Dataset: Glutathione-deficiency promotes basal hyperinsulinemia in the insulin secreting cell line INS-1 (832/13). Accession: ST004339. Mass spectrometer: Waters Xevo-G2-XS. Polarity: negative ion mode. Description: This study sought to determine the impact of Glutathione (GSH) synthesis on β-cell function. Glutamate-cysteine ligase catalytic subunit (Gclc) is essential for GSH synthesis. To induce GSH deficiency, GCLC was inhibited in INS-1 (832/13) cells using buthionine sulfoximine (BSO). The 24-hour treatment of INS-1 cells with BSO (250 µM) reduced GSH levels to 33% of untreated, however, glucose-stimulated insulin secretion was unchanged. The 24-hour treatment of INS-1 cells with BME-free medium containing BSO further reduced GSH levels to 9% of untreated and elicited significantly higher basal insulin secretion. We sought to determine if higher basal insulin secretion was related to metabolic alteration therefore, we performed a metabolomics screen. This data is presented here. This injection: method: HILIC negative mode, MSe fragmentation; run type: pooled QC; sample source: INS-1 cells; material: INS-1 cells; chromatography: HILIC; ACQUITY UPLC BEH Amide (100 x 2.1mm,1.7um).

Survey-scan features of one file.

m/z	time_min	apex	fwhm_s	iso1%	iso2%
298.032	7.44	4.1e3	6	-	-
543.201	7.44	3.2e3	6	-	-
396.055	7.46	6.6e4	3	-	-
307.150	7.46	2.7e4	6	-	-
174.040	7.46	2.2e4	9	-	-
346.056	7.46	1.7e4	6	-	-
424.048	7.46	1.7e4	14	-	-
146.045	7.46	1.2e4	13	-	-
463.170	7.46	1.2e4	7	22	-
401.069	7.46	1.0e4	7	-	-
292.070	7.46	7.3e3	9	-	-
867.884	7.46	6.7e3	3	-	-
631.069	7.46	5.7e3	5	-	-
438.135	7.46	5.5e3	6	-	-
198.016	7.46	5.1e3	5	-	-
561.104	7.46	5.1e3	4	-	-
232.045	7.46	5.0e3	8	-	-
380.054	7.46	3.8e3	5	-	-
1074.519	7.46	3.7e3	4	-	-
248.024	7.46	3.2e3	8	-	-
459.176	7.46	2.9e3	9	-	-
1158.290	7.46	2.8e3	4	-	-
308.099	7.47	7.1e4	9	11	-
280.036	7.47	6.8e4	7	-	-
315.098	7.47	5.6e4	4	-	-
275.086	7.47	5.3e4	6	-	-
182.058	7.47	4.8e4	7	-	-
228.063	7.47	3.8e4	5	-	-
237.090	7.47	2.7e4	11	12	-
477.187	7.47	2.4e4	8	-	-
122.983	7.47	2.0e4	5	-	-
628.157	7.47	1.6e4	4	-	-
290.088	7.47	1.3e4	9	-	-
829.234	7.47	1.3e4	4	-	-
186.039	7.47	1.3e4	10	-	-
314.103	7.47	1.1e4	7	-	-
133.013	7.47	1.1e4	10	-	-
204.050	7.47	1.0e4	9	-	-
317.089	7.47	9.7e3	7	-	-
190.035	7.47	7.9e3	10	-	-
1195.368	7.47	7.6e3	3	-	-
306.076	7.47	7.0e3	14	-	-
646.167	7.47	6.4e3	5	-	-
334.109	7.47	6.0e3	4	-	-
293.135	7.47	5.8e3	10	-	-
115.002	7.47	5.6e3	11	-	-
145.060	7.47	4.9e3	4	-	-
162.030	7.47	3.7e3	8	-	-
744.149	7.47	3.3e3	7	-	-
118.040	7.47	3.2e3	8	-	-
272.086	7.47	3.1e3	9	-	-
320.058	7.47	3.1e3	15	-	-
338.060	7.47	3.1e3	11	-	-
949.195	7.47	2.9e3	7	-	-
120.011	7.47	2.9e3	4	-	-
189.048	7.47	2.2e3	10	-	-
126.055	7.47	2.2e3	11	-	-
152.011	7.47	2.2e3	6	-	-
184.985	7.49	3.1e4	8	-	-
166.974	7.49	2.8e4	4	-	-
148.964	7.49	2.3e4	3	-	-
288.087	7.49	2.1e4	7	-	-
1005.502	7.49	1.5e4	4	-	-
1005.831	7.49	1.3e4	4	-	-
301.072	7.49	1.1e4	8	-	-
205.035	7.49	9.5e3	8	-	-
1006.171	7.49	7.6e3	4	-	-
810.396	7.49	4.6e3	5	-	-
200.057	7.49	4.4e3	11	-	-
209.028	7.49	3.8e3	21	-	-
195.049	7.49	3.6e3	9	-	-
266.087	7.49	3.1e3	9	-	-
766.119	7.49	2.3e3	9	-	-
154.974	7.51	4.6e4	6	-	-
203.103	7.51	1.3e4	11	-	-
210.992	7.51	8.5e3	5	-	-
332.109	7.51	4.4e3	5	-	-
725.175	7.51	4.3e3	3	-	-
209.031	7.51	3.7e3	9	-	-
158.082	7.51	2.9e3	11	-	-
482.100	7.52	3.7e4	4	-	-
132.029	7.52	3.0e4	9	-	-
1179.580	7.52	2.6e4	5	121	-
429.126	7.52	1.2e4	4	-	-
232.953	7.52	1.1e4	4	-	-
786.383	7.52	1.1e4	5	-	-
431.143	7.52	9.7e3	9	-	-
453.075	7.52	7.2e3	5	-	-
362.119	7.52	6.9e3	6	-	-
405.125	7.52	5.8e3	18	-	-
484.100	7.52	3.9e3	4	-	-
331.072	7.52	2.8e3	12	-	-
406.122	7.52	2.5e3	8	-	-
130.088	7.53	4.5e4	4	-	-
302.068	7.55	6.7e4	11	11	-
243.061	7.55	4.7e4	4	-	-
763.368	7.55	3.3e4	5	-	-
380.677	7.55	2.4e4	5	39	-
438.020	7.55	9.6e3	4	-	-
217.082	7.55	8.1e3	7	-	-
233.957	7.55	7.4e3	7	-	-
958.959	7.55	4.4e3	4	-	-
117.019	7.55	3.6e3	5	-	-
127.050	7.55	3.4e3	5	-	-
465.151	7.55	3.4e3	6	-	-
328.022	7.55	3.3e3	22	-	-
389.132	7.55	3.0e3	15	-	-
577.205	7.55	3.0e3	8	-	-
419.138	7.55	2.1e3	8	-	-
318.093	7.57	1.7e4	6	-	-
457.054	7.57	7.1e3	7	-	-
1195.583	7.57	6.8e3	3	-	-
233.954	7.57	6.4e3	8	-	-
435.053	7.57	6.2e3	5	-	-
587.103	7.57	4.2e3	7	-	-
338.065	7.59	1.6e4	4	-	-
550.099	7.59	3.1e3	7	-	-
173.009	7.60	7.3e4	11	-	-
191.270	7.60	4.6e4	5	-	-
129.018	7.60	1.6e4	12	-	-
248.973	7.60	1.2e4	30	-	-
337.040	7.60	9.6e3	6	-	-
130.998	7.60	6.7e3	10	-	-
147.029	7.60	6.1e3	14	-	-
87.008	7.60	5.9e3	12	-	-
507.128	7.60	4.8e3	8	-	-
386.017	7.60	3.5e3	5	-	-
85.028	7.60	3.2e3	13	-	-
332.110	7.60	2.4e3	4	-	-
494.095	7.60	2.2e3	6	-	-
542.120	7.60	2.2e3	10	-	-
294.993	7.62	3.3e4	10	15	-
581.132	7.62	9.9e3	5	29	-
296.984	7.62	8.3e3	9	-	-
665.291	7.62	7.2e3	6	61	-
292.995	7.62	5.4e3	7	-	-
508.110	7.62	3.9e3	6	-	-
466.107	7.62	2.2e3	11	-	-
441.032	7.64	3.2e4	5	-	-
403.358	7.64	3.2e4	3	-	-
152.986	7.64	2.2e4	4	-	-
384.984	7.64	2.0e4	4	-	-
511.071	7.64	1.6e4	4	-	-
586.100	7.64	1.5e4	10	-	-
423.023	7.64	9.0e3	5	-	-
308.977	7.64	7.3e3	8	-	-
707.822	7.64	5.1e3	8	86	-
412.023	7.64	4.0e3	4	-	-
522.951	7.64	2.9e3	4	-	-
336.041	7.64	2.3e3	6	-	-
218.945	7.66	2.7e4	7	-	-
518.982	7.66	1.7e4	6	-	-
372.970	7.66	6.1e3	12	22	-
348.103	7.66	4.7e3	14	-	-
462.958	7.66	3.9e3	6	-	-
341.918	7.66	3.4e3	4	-	-
620.054	7.67	3.2e4	4	-	-
254.914	7.67	7.3e3	6	-	-
609.082	7.67	6.7e3	10	-	-
577.010	7.67	5.1e3	5	-	-
283.264	7.67	2.9e3	85	-	-
720.121	7.67	2.3e3	4	-	-
659.147	7.67	2.2e3	4	-	-
1008.481	7.69	1.8e4	3	101	-
913.915	7.69	1.4e4	3	-	-
340.021	7.69	1.0e4	5	14	-
728.179	7.69	8.6e3	4	-	-
1059.515	7.69	7.5e3	3	-	-
533.020	7.69	5.5e3	4	-	-
1009.987	7.69	4.7e3	5	-	-
470.153	7.69	2.8e3	7	-	-
178.841	7.69	2.7e3	20	-	-
334.090	7.69	2.5e3	6	-	-
661.120	7.69	2.2e3	5	-	-
604.067	7.71	3.5e4	3	-	-
236.904	7.71	1.4e4	15	-	-
255.232	7.71	1.2e4	149	19	-
629.146	7.71	7.8e3	4	-	-
439.095	7.71	7.6e3	5	-	-
294.879	7.71	7.2e3	11	-	-
296.870	7.71	6.8e3	12	-	-
375.116	7.71	6.0e3	6	-	-
762.364	7.71	6.0e3	4	-	-
314.881	7.71	5.4e3	13	-	-
252.924	7.71	4.9e3	10	-	-
567.109	7.71	4.8e3	8	-	-
374.846	7.71	3.0e3	13	-	-
624.127	7.71	2.5e3	8	-	-
198.984	7.71	2.4e3	9	-	-
372.858	7.71	2.3e3	6	-	-
234.914	7.72	3.1e4	8	-	-
563.121	7.72	1.4e4	4	29	-
401.014	7.72	1.2e4	8	-	-
463.174	7.72	7.3e3	4	-	-
527.118	7.72	6.8e3	4	-	-
693.152	7.72	5.5e3	5	36	-
329.005	7.72	4.5e3	23	-	-
989.280	7.72	3.4e3	7	-	-
482.099	7.72	2.8e3	5	-	-
489.991	7.74	1.6e4	6	-	-
494.161	7.74	1.2e4	4	-	-
174.040	7.74	3.4e3	5	-	-
280.101	7.74	3.2e3	6	-	-
585.112	7.74	2.8e3	7	-	-
480.085	7.76	3.9e4	3	12	-
304.061	7.76	3.4e4	4	-	-
447.060	7.76	2.3e4	4	-	-
306.073	7.76	1.8e4	5	-	-
272.089	7.76	1.8e4	7	-	-
512.572	7.76	1.6e4	4	-	-
338.047	7.76	1.4e4	8	-	-
453.072	7.76	1.1e4	4	-	-
587.131	7.76	1.1e4	6	-	-
558.106	7.76	5.6e3	4	-	-
639.801	7.78	1.2e4	4	-	-
418.007	7.78	7.4e3	4	-	-
608.093	7.78	4.4e3	8	-	-
402.010	7.79	6.1e4	7	-	-
830.067	7.79	4.0e4	3	-	-
176.934	7.79	2.9e4	5	-	-
382.945	7.79	1.8e4	4	-	-
1154.542	7.79	1.6e4	4	-	-
325.184	7.79	1.5e4	12	20	-
292.946	7.79	1.3e4	4	-	-
625.937	7.79	1.3e4	5	-	-
311.167	7.79	1.2e4	14	-	-
381.984	7.79	1.0e4	4	-	-
148.964	7.79	9.4e3	4	-	-
339.199	7.79	7.2e3	14	-	-
559.905	7.79	5.5e3	4	-	-
275.018	7.79	3.5e3	10	-	-
711.030	7.79	2.7e3	5	-	-
293.178	7.79	2.1e3	11	-	-
587.980	7.81	7.3e4	4	21	18
1084.874	7.81	6.3e4	3	187	-
547.943	7.81	6.3e4	4	-	-
565.952	7.81	4.5e4	4	15	-
487.977	7.81	4.0e4	4	-	-
516.971	7.81	3.8e4	4	-	-
263.475	7.81	3.8e4	4	24	-
1012.986	7.81	3.5e4	4	-	-
158.924	7.81	3.3e4	4	-	-
606.075	7.81	3.1e4	13	-	-
201.025	7.81	2.8e4	7	20	15
391.099	7.81	2.7e4	5	-	-
1154.038	7.81	2.5e4	3	-	-
383.929	7.81	1.7e4	5	-	-
134.047	7.81	1.3e4	4	-	-
217.001	7.81	1.3e4	7	-	-
517.472	7.81	1.2e4	4	-	-
426.231	7.81	1.1e4	4	-	-
340.993	7.81	9.3e3	4	-	-
549.948	7.81	9.0e3	5	-	-
578.019	7.81	7.9e3	4	-	-
347.111	7.81	7.6e3	4	-	-
1056.942	7.81	7.6e3	4	35	-
264.476	7.81	6.6e3	6	-	-
543.941	7.81	6.3e3	5	-	-
573.964	7.81	6.2e3	5	-	-
392.903	7.81	5.8e3	7	-	-
312.463	7.81	5.0e3	4	-	-
265.146	7.81	4.4e3	16	-	-
187.011	7.81	3.4e3	14	-	-
788.849	7.83	1.1e4	3	-	-
398.942	7.83	6.2e3	5	-	-
647.923	7.83	4.8e3	7	-	-
297.047	7.83	2.6e3	6	-	-
680.068	7.84	1.3e4	3	-	-
1044.508	7.84	1.1e4	3	-	-
510.156	7.84	2.6e3	8	-	-
445.941	7.86	7.2e4	3	-	-
444.941	7.86	6.0e4	4	-	-
196.059	7.86	5.6e4	4	-	-
1138.893	7.86	3.6e4	3	191	-
285.044	7.86	1.8e4	4	-	-
156.077	7.86	1.7e4	5	-	-
172.060	7.86	1.7e4	4	-	-
380.028	7.86	1.4e4	3	-	-
362.018	7.86	1.1e4	3	17	-
702.071	7.86	7.7e3	4	-	-
255.104	7.86	5.7e3	9	-	-
198.041	7.86	5.4e3	4	-	-
480.145	7.86	4.0e3	6	-	-
152.071	7.86	3.9e3	4	-	-
757.688	7.88	4.9e4	3	120	-
449.944	7.88	3.3e4	3	-	-
327.051	7.88	2.5e4	4	-	-
338.050	7.88	1.6e4	8	-	-
1073.006	7.88	1.6e4	4	111	-
272.086	7.88	8.6e3	4	-	-
179.123	7.88	5.5e3	6	-	-
469.206	7.88	4.9e3	9	-	-
293.062	7.88	3.4e3	5	-	-
136.098	7.88	3.3e3	5	-	-
521.983	7.90	7.3e4	5	10	3
1189.565	7.90	3.0e4	3	-	-
338.046	7.90	1.1e4	7	-	-
467.087	7.90	6.0e3	4	-	-
1154.029	7.91	2.1e4	5	130	-
494.970	7.91	9.0e3	5	-	-
543.142	7.91	6.9e3	6	-	-
525.131	7.91	5.6e3	9	-	-
525.952	7.91	4.4e3	8	-	-
384.985	7.93	7.4e4	3	-	-
400.955	7.93	4.2e4	6	-	-
812.038	7.93	3.6e4	3	13	-
812.370	7.93	2.5e4	3	-	-
520.013	7.93	1.7e4	6	-	-
812.707	7.93	1.1e4	5	-	-
562.950	7.93	6.8e3	4	-	-
383.928	7.93	6.6e3	4	-	-
371.928	7.93	5.9e3	4	-	-
585.962	7.93	3.7e3	4	-	-
370.939	7.93	3.4e3	7	-	-
343.055	7.93	2.8e3	32	-	-
372.959	7.95	6.7e4	5	-	-
158.924	7.95	6.5e4	4	-	-
521.001	7.95	5.7e4	4	-	-
606.073	7.95	2.4e4	13	19	9
236.904	7.95	1.6e4	6	-	-
564.953	7.95	1.3e4	5	-	-
355.933	7.95	1.3e4	5	-	-
441.029	7.95	1.2e4	5	-	-
296.869	7.95	6.2e3	5	-	-
579.024	7.95	5.4e3	5	-	-
314.878	7.95	4.8e3	6	-	-
148.964	7.95	2.7e3	5	-	-
325.034	7.95	2.6e3	6	-	-
312.170	7.95	2.3e3	4	-	-
1016.964	7.96	4.1e4	4	-	-
373.945	7.96	3.0e4	3	-	-
518.983	7.96	2.9e4	9	-	-
772.165	7.96	2.4e4	4	-	-
256.899	7.96	2.2e4	14	-	-
318.045	7.96	6.3e3	7	-	-
316.923	7.96	5.2e3	4	-	-
433.116	7.96	4.2e3	5	-	-
554.119	7.96	3.4e3	6	-	-
439.017	7.96	2.7e3	12	-	-
235.913	7.96	2.3e3	9	-	-
1097.488	7.98	7.4e4	3	118	-
715.109	7.98	5.5e4	3	-	-
621.165	7.98	3.2e4	5	27	-
633.125	7.98	2.8e4	3	-	-
548.112	7.98	2.3e4	6	26	13
667.065	7.98	1.2e4	3	-	-
778.202	7.98	7.7e3	3	-	-
482.099	7.98	4.8e3	9	-	-
376.101	7.98	3.5e3	32	-	-
564.108	7.98	3.5e3	6	-	-
798.083	7.98	2.1e3	4	-	-
749.187	8.00	2.8e4	5	-	-
495.955	8.00	1.3e4	10	-	-
500.097	8.00	8.4e3	8	-	-
753.169	8.00	7.5e3	6	-	-
540.053	8.00	6.5e3	10	-	-
209.029	8.00	5.9e3	18	-	-
246.061	8.00	4.1e3	37	-	-
411.117	8.00	3.6e3	6	-	-
415.989	8.00	3.3e3	6	-	-
425.080	8.02	6.0e4	33	-	-
308.099	8.02	3.3e4	69	-	-
402.011	8.02	2.0e4	5	-	-
217.119	8.02	1.3e4	5	-	-
461.949	8.02	1.2e4	5	-	-
497.972	8.02	1.2e4	5	-	-
132.029	8.02	1.2e4	65	-	-
319.062	8.02	1.2e4	6	-	-
257.004	8.02	6.4e3	5	-	-
151.117	8.02	6.2e3	5	-	-
290.087	8.02	5.9e3	70	-	-
323.028	8.02	5.4e3	25	-	-
184.986	8.02	4.3e3	20	-	-
292.946	8.02	4.2e3	10	-	-
186.039	8.02	3.3e3	51	-	-
316.085	8.02	3.3e3	31	-	-
468.031	8.02	3.2e3	10	-	-
644.158	8.02	3.0e3	5	-	-
166.978	8.02	2.9e3	9	-	-
662.156	8.02	2.6e3	7	-	-
158.082	8.02	2.4e3	40	-	-
352.968	8.04	4.5e4	4	-	-
975.301	8.04	2.5e4	8	-	-
328.923	8.04	1.6e4	9	-	-
386.094	8.04	1.4e4	4	-	-
711.193	8.04	1.2e4	8	-	-
398.124	8.04	7.5e3	14	-	-
496.986	8.04	5.5e3	6	-	-
292.140	8.04	2.6e3	19	-	-
343.060	8.04	2.2e3	23	-	-
158.078	8.04	2.2e3	10	-	-
479.961	8.06	3.0e4	8	-	-
280.105	8.06	1.2e4	7	-	-
478.975	8.06	9.7e3	6	-	-
435.124	8.06	8.9e3	20	27	-
390.150	8.06	4.7e3	4	-	-
626.147	8.06	2.9e3	8	-	-
1148.928	8.06	2.5e3	4	-	-
176.934	8.08	2.9e4	6	-	-
445.085	8.08	1.5e4	6	-	-
